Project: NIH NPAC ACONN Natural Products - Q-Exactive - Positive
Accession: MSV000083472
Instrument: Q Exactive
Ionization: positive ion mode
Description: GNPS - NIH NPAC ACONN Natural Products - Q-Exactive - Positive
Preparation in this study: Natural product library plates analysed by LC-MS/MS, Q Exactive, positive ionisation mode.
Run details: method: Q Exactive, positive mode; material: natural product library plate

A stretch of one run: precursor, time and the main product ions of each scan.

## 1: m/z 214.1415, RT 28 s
strong (>30%): 153.9592 185.9491 214.1414
medium (5-30%): 168.9828 137.9280 198.9391 152.9513 170.9619 150.9720
weak (<5%): 57.9352

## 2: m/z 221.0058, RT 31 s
strong (>30%): 161.0022 221.0056
medium (5-30%): 205.9820 159.0066 61.0110
weak (<5%): 160.9515

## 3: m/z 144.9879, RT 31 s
strong (>30%): 62.0188 79.0213 114.9861 134.9196 123.9913
medium (5-30%): 61.0110 90.9477 116.9090
weak (<5%): 63.9981 105.9806

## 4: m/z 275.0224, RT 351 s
strong (>30%): 56.9652 259.9991
medium (5-30%): 275.0210 232.0056 250.0130

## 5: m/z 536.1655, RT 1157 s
strong (>30%): 299.0616 167.0555
medium (5-30%): 91.0574 149.0447 281.0502 344.9772 415.0361 239.0948 359.0292 223.0634 73.0471 283.0298
weak (<5%): 225.0425

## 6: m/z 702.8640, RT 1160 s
strong (>30%): 226.9513 158.9641
medium (5-30%): 90.9767 362.9262 308.7783
weak (<5%): 696.6463 528.6835 146.9783

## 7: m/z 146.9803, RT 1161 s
strong (>30%): 124.0148 123.9643
medium (5-30%): 142.0254 64.9276 105.9537 97.0076

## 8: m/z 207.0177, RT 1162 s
strong (>30%): 115.9640 133.9745
medium (5-30%): 184.0014 116.9717 165.9909 156.9908
